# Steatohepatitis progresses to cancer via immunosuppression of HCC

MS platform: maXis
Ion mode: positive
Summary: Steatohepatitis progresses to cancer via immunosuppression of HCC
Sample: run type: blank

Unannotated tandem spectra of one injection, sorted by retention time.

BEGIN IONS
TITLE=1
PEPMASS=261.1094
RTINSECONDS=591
80.946 9
135.002 9
147.052 8
147.135 26
148.144 13
163.148 9
165.107 7
183.130 9
194.017 8
195.929 9
200.142 8
206.120 8
219.121 7
261.112 100
END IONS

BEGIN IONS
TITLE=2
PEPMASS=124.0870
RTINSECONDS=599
116.971 4
124.087 100
END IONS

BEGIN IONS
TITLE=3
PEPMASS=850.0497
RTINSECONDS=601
165.943 8
178.973 9
218.009 7
234.965 7
436.919 7
522.242 7
543.947 10
544.972 8
643.415 7
754.594 7
807.995 100
809.007 21
846.149 8
850.052 36
END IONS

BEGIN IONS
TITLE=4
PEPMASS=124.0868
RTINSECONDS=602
84.051 3
124.087 100
END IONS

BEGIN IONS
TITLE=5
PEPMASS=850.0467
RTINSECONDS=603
140.071 6
250.927 6
283.013 5
339.939 6
347.043 6
409.128 7
491.275 6
493.944 6
656.006 6
807.995 100
809.005 26
846.437 6
846.997 6
850.046 28
END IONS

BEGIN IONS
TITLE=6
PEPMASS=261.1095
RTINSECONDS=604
129.069 9
147.130 16
176.989 21
179.182 13
203.202 10
220.949 17
228.062 13
236.029 9
258.939 16
261.109 100
END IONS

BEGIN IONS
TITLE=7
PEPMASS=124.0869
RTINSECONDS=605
82.026 2
124.086 100
END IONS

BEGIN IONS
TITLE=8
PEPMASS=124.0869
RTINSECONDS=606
80.041 3
83.058 4
84.044 3
106.073 4
116.974 2
124.085 100
END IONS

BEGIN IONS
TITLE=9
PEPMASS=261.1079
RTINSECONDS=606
81.071 47
111.118 100
112.125 62
129.108 59
129.127 81
130.132 47
142.951 69
148.141 66
201.078 75
203.203 84
250.956 56
259.159 84
END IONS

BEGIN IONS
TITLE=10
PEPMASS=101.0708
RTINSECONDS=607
79.017 10
83.086 6
88.023 7
89.005 6
90.946 3
97.029 13
98.010 6
101.073 100
END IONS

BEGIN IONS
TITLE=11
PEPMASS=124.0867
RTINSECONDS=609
107.060 7
124.087 100
END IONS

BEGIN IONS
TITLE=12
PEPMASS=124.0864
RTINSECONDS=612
100.036 9
124.087 100
END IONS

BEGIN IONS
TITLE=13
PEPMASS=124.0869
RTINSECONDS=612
123.059 7
123.075 6
123.092 5
124.038 29
124.087 100
END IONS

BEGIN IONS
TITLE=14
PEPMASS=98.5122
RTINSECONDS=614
87.005 42
88.005 15
96.009 100
97.009 81
END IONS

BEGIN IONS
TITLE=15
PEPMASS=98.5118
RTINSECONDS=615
87.004 100
88.001 12
95.018 22
96.009 19
97.007 61
END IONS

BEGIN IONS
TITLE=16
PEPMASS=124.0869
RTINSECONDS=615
84.957 5
124.087 100
END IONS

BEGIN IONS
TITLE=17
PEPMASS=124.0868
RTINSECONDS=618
83.059 2
124.086 100
END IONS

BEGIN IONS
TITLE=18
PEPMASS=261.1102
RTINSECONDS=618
85.061 4
129.133 9
147.140 40
148.144 15
187.073 7
203.156 8
212.021 8
217.985 6
219.972 8
261.112 100
END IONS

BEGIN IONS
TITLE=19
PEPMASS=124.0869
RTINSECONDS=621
119.043 6
124.087 100
END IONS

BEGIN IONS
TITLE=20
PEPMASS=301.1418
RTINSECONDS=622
125.004 15
134.999 10
182.008 16
215.007 5
255.162 8
270.279 8
270.923 7
296.968 11
299.217 20
299.272 11
301.143 100
END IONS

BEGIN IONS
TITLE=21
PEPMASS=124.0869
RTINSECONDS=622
116.970 4
124.087 100
END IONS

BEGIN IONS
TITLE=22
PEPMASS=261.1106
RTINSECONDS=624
90.976 7
109.027 11
125.034 8
129.128 26
130.128 12
147.139 51
165.130 12
183.098 10
204.203 8
216.963 9
241.111 10
261.111 100
END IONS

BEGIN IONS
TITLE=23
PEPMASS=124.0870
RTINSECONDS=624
96.083 5
124.087 100
END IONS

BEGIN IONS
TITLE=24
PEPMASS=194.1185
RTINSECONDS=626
135.044 37
136.049 19
148.994 9
149.941 5
151.940 6
173.056 11
176.050 9
194.120 100
END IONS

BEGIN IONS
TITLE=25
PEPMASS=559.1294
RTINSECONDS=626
204.837 4
223.074 7
227.046 7
231.036 4
286.010 7
287.001 6
301.068 5
303.052 7
357.065 6
371.102 5
372.099 5
373.096 13
374.098 7
559.133 100
END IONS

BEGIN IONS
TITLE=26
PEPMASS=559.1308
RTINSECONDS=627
223.063 6
224.066 3
225.065 5
228.046 4
299.060 5
352.894 2
355.078 3
357.063 4
371.098 3
373.096 7
374.097 5
442.241 2
447.118 3
559.131 100
END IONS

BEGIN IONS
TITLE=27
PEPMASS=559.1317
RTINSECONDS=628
208.030 2
223.065 3
224.061 2
225.059 4
300.061 2
301.062 2
356.074 2
357.070 3
358.066 2
371.102 5
372.105 4
373.100 11
374.103 4
559.131 100
END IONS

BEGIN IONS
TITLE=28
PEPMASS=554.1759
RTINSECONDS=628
223.063 56
224.065 15
225.043 47
226.043 14
227.025 16
281.049 21
285.008 30
297.084 15
299.063 48
355.070 48
356.071 16
357.064 11
371.098 100
372.099 42
END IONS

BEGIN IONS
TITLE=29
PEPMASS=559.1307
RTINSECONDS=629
223.061 4
224.067 3
225.062 4
226.045 2
227.045 3
298.084 2
301.058 1
303.051 2
357.069 4
371.103 4
372.102 4
373.099 7
447.113 2
559.130 100
END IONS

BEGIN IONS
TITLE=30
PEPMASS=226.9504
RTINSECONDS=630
90.977 76
97.097 16
150.974 18
152.996 14
158.967 12
181.002 5
184.026 8
184.949 9
190.931 19
194.142 18
203.147 14
215.828 11
221.152 100
224.157 10
END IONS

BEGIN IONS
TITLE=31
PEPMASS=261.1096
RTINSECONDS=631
112.123 10
129.122 11
129.134 12
147.138 39
158.995 7
204.209 6
207.141 16
231.981 9
238.039 7
261.110 100
END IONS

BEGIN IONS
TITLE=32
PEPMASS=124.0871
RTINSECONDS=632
123.056 4
123.088 19
124.038 28
124.087 100
END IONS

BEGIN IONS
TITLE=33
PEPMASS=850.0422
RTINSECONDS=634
142.815 8
283.934 6
386.198 6
400.202 5
482.134 6
604.262 7
628.873 7
655.968 8
675.997 10
807.891 10
808.005 100
808.999 15
846.494 5
850.048 62
END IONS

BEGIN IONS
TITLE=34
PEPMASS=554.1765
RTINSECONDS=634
207.029 18
223.065 39
224.065 21
225.046 33
281.052 11
299.061 23
300.059 14
301.060 24
355.073 26
356.063 19
357.062 13
371.099 100
372.100 38
536.995 17
END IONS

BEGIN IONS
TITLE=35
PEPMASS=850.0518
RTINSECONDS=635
127.004 9
166.955 10
178.982 8
299.931 9
306.246 8
343.224 8
500.307 8
543.953 10
626.265 8
675.976 12
765.962 18
808.001 100
809.013 12
848.184 9
END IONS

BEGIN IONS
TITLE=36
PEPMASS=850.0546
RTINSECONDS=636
161.037 10
162.023 10
175.035 10
319.944 10
432.198 10
523.721 11
534.191 9
543.961 12
655.893 11
676.005 12
808.000 100
809.001 24
846.539 11
850.043 44
END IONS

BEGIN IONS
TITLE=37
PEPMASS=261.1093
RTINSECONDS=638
129.127 9
130.999 9
147.140 15
148.141 23
171.002 11
176.962 12
179.877 15
183.936 9
215.031 9
216.138 12
217.147 12
218.987 12
220.095 9
261.110 100
END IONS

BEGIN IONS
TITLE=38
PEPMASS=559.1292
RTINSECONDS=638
167.157 6
222.009 6
223.064 11
235.971 7
269.002 8
284.058 5
299.063 14
310.830 5
357.072 7
368.004 5
373.096 7
374.090 14
429.837 10
559.129 100
END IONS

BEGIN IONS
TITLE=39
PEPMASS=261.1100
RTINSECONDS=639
125.119 5
129.102 8
129.128 7
136.086 6
147.136 22
148.147 19
189.002 9
193.995 5
201.070 8
226.150 8
237.999 6
239.993 8
255.971 8
261.111 100
END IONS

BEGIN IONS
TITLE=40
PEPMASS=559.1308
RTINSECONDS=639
222.998 7
223.068 6
224.065 12
226.955 7
229.011 6
249.925 7
252.022 6
358.076 9
373.105 16
374.096 7
392.300 6
517.180 7
557.379 7
559.132 100
END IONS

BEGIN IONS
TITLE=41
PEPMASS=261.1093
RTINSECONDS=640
97.994 9
111.121 7
125.027 5
129.127 13
147.138 35
170.999 6
180.089 6
180.996 7
203.204 7
219.997 8
233.837 12
259.154 5
261.112 100
END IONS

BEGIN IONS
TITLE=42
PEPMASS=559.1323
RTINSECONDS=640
214.920 8
223.064 7
225.039 10
225.062 12
254.901 8
264.930 8
283.036 8
289.178 8
348.951 8
356.073 8
367.871 10
368.808 9
375.071 7
559.128 100
END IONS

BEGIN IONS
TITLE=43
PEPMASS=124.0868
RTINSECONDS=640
123.065 4
123.090 17
124.039 24
124.062 3
124.087 100
END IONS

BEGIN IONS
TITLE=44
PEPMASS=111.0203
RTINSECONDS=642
87.003 27
88.003 38
93.049 12
94.116 16
97.010 100
97.996 12
99.013 32
99.949 13
100.011 40
106.021 41
107.014 40
109.015 47
END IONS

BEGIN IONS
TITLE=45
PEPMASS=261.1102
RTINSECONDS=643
109.103 5
116.991 6
125.035 6
135.969 8
149.145 8
155.060 8
174.094 10
204.109 6
217.958 6
219.986 5
220.167 8
243.150 8
252.037 8
261.107 100
END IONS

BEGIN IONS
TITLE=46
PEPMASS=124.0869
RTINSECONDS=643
123.031 2
123.063 3
123.093 10
123.967 3
124.039 22
124.087 100
END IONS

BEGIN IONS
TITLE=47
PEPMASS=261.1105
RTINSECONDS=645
130.129 24
137.137 13
147.139 20
148.139 23
171.990 10
188.084 9
202.130 10
205.209 15
217.161 15
221.087 13
237.994 8
261.108 100
END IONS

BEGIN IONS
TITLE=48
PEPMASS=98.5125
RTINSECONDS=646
74.938 39
87.002 100
87.121 65
88.022 44
96.006 72
END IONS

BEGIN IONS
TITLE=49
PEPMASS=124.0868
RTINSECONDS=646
123.059 5
123.092 19
124.039 21
124.061 5
124.086 100
END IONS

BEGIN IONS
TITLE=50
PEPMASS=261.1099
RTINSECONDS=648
80.948 8
133.977 10
147.140 7
148.128 9
202.074 11
204.204 5
212.020 9
214.996 9
220.171 10
238.009 7
239.993 9
255.001 8
259.115 8
261.111 100
END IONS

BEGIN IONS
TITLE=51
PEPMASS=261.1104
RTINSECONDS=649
147.141 27
148.150 8
179.080 6
179.968 6
192.941 5
193.096 6
201.983 6
204.204 6
205.203 6
234.943 6
238.001 4
243.086 8
261.110 100
END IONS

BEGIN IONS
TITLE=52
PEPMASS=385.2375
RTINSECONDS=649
83.084 9
129.017 9
206.196 7
213.158 6
215.090 6
219.004 5
363.274 6
364.280 11
382.935 7
383.132 9
383.211 9
383.278 18
383.329 7
385.236 100
END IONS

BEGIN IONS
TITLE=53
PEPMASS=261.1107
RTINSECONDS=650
90.976 12
130.122 7
147.137 14
148.148 5
151.061 8
158.075 9
193.979 4
207.174 6
242.127 3
244.118 4
249.027 10
261.109 100
END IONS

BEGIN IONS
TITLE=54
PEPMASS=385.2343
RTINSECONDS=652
118.958 8
161.016 15
196.860 10
252.099 9
282.141 8
304.973 12
338.880 9
340.334 11
342.764 11
345.191 11
355.080 16
383.270 7
383.324 9
385.238 100
END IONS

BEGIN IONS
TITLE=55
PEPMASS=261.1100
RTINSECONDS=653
80.947 5
90.969 9
111.121 11
129.127 9
148.144 7
170.081 9
195.112 8
233.061 13
236.988 9
240.729 11
259.092 4
261.110 100
END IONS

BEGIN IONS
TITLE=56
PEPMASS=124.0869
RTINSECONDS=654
111.511 3
124.087 100
END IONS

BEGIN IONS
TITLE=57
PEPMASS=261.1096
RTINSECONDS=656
80.945 7
98.110 7
145.101 8
147.138 21
161.084 11
170.995 7
259.153 9
261.108 100
END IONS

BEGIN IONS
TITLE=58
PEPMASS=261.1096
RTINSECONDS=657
86.096 7
90.975 9
107.067 8
116.070 7
128.955 9
129.127 13
147.129 8
177.077 7
204.027 10
204.207 5
206.990 5
238.000 6
244.117 7
261.113 100
END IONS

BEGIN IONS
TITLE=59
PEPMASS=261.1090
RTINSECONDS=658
88.951 4
137.131 12
147.135 27
170.997 6
175.132 9
177.988 6
178.063 7
202.128 8
217.075 8
222.984 7
233.894 4
238.874 8
261.106 100
END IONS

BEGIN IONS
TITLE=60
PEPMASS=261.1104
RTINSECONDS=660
107.086 11
112.124 10
147.138 7
148.139 16
158.961 6
191.069 4
192.941 7
200.112 5
201.083 7
225.145 8
259.183 7
261.112 100
END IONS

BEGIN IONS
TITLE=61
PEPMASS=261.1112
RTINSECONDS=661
85.101 48
203.201 100
204.008 40
205.101 42
219.110 38
221.075 60
243.096 25
END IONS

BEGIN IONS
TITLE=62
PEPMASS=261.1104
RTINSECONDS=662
95.082 5
124.034 4
129.123 6
137.074 5
147.094 4
147.140 14
158.960 4
192.032 4
204.200 3
205.085 3
242.137 3
243.133 12
245.130 5
261.112 100
END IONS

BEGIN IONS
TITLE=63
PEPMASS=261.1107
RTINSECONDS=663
80.947 5
129.137 8
147.136 7
159.011 5
180.989 5
204.203 5
221.888 5
231.937 7
239.009 4
239.891 5
243.204 7
244.111 7
259.116 4
261.110 100
END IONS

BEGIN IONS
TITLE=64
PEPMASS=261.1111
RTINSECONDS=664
147.140 30
158.965 9
160.123 6
170.994 6
184.070 16
194.010 6
201.141 6
204.088 9
237.997 8
241.000 5
244.119 9
261.112 100
END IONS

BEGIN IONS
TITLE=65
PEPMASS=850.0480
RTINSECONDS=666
117.961 6
185.090 6
203.106 6
246.933 6
337.944 10
375.215 6
432.925 6
522.403 7
656.971 10
765.957 6
808.002 100
809.009 10
847.371 6
850.052 23
END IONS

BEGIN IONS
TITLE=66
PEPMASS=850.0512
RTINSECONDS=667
146.979 8
245.947 15
342.928 8
359.952 8
371.957 8
428.195 8
515.865 8
543.955 14
668.927 10
675.991 17
729.314 8
807.997 100
808.984 10
850.056 47
END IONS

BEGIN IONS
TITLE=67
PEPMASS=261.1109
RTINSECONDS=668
83.085 4
91.978 6
147.139 10
151.093 8
181.932 10
198.938 6
203.204 7
218.851 9
237.968 8
258.908 6
261.110 100
END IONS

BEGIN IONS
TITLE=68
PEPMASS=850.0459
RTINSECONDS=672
86.096 19
217.136 8
320.908 8
358.226 8
583.971 9
618.335 8
648.400 9
675.974 11
807.856 8
807.899 9
808.005 100
808.992 36
810.023 8
850.057 91
END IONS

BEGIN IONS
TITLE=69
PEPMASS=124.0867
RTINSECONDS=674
83.059 2
124.087 100
END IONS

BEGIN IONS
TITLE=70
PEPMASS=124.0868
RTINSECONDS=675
123.070 3
123.093 19
124.039 18
124.087 100
END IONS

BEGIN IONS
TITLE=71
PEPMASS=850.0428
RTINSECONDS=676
203.116 10
227.924 11
319.163 9
327.211 16
451.950 25
543.957 15
563.967 38
629.271 12
640.625 9
660.858 12
686.206 10
807.995 100
809.007 12
850.046 78
END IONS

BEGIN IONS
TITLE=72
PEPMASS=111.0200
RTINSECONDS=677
87.003 21
89.002 16
96.010 44
97.010 100
98.006 41
99.013 19
100.013 39
106.013 41
107.010 22
109.016 67
END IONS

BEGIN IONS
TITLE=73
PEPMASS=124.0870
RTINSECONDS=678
83.013 3
124.086 100
END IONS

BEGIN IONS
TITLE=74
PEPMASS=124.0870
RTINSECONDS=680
84.045 2
124.087 100
END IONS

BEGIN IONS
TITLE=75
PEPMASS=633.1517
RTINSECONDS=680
167.066 3
223.051 4
285.024 4
287.016 4
299.062 4
300.071 4
356.069 6
357.065 6
361.035 3
362.948 4
373.094 5
397.975 3
500.940 3
633.150 100
END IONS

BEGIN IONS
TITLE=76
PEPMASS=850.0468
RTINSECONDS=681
163.070 6
218.919 7
424.218 7
431.939 8
465.797 7
472.961 6
543.953 9
676.985 6
693.991 6
807.896 8
807.994 100
809.010 25
846.988 6
848.475 6
END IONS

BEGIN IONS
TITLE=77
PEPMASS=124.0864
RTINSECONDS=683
116.975 1
124.088 100
END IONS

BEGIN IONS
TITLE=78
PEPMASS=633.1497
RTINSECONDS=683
223.064 5
225.063 3
226.044 3
285.013 2
299.064 3
301.058 3
356.069 3
357.067 5
371.099 5
372.103 4
373.101 9
374.095 4
447.122 3
633.148 100
END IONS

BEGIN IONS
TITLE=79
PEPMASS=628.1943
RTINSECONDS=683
223.065 31
225.045 42
281.052 12
285.013 25
286.010 12
297.080 12
299.062 27
355.069 53
356.072 14
357.067 14
359.029 12
371.103 100
372.100 18
373.099 16
END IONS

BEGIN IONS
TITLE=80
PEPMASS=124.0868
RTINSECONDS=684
123.050 4
123.091 11
123.967 2
124.039 14
124.086 100
END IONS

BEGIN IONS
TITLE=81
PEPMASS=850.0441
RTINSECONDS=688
120.075 8
129.100 8
173.097 10
173.993 8
227.982 7
234.973 8
302.916 7
675.995 13
805.886 8
808.003 100
808.996 13
814.545 7
847.866 9
850.055 33
END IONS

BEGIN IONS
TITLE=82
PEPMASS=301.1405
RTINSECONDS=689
121.060 13
156.887 12
162.904 13
162.994 13
180.918 7
186.106 10
234.996 10
240.084 9
258.249 12
265.238 10
299.112 10
299.211 11
299.272 11
301.140 100
END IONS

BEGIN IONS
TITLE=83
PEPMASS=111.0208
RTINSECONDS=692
79.997 10
88.003 13
88.024 12
89.001 5
91.092 19
93.006 15
97.012 100
101.951 7
106.013 56
END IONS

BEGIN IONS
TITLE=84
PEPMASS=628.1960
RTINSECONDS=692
223.062 46
225.038 19
230.044 21
267.011 18
298.085 22
299.063 54
355.070 75
356.066 30
359.025 25
371.100 100
372.095 69
373.097 19
445.124 32
555.374 20
END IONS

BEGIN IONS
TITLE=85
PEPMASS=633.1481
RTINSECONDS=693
223.063 6
225.070 10
249.263 6
285.014 8
287.027 6
313.226 6
355.065 8
356.014 6
356.069 6
372.101 11
373.119 6
567.718 6
631.181 7
633.148 100
END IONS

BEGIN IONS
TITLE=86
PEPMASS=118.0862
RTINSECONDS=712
116.975 12
117.954 15
117.979 9
118.087 100
118.121 8
END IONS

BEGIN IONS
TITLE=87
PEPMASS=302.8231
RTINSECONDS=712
80.946 12
86.095 9
160.062 8
162.908 17
163.125 9
180.876 9
184.881 9
212.229 16
216.030 10
235.114 8
237.136 8
245.013 9
284.304 10
301.142 100
END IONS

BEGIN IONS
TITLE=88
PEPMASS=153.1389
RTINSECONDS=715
98.016 11
125.104 9
153.136 100
END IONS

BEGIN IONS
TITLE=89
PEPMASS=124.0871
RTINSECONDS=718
115.959 1
124.087 100
END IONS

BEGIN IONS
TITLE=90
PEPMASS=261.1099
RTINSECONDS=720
111.116 9
129.126 9
147.131 19
194.943 5
210.887 8
228.894 6
236.864 8
242.879 8
251.906 6
259.094 11
259.158 7
261.108 100
END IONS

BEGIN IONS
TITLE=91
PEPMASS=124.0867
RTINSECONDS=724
83.059 2
124.087 100
END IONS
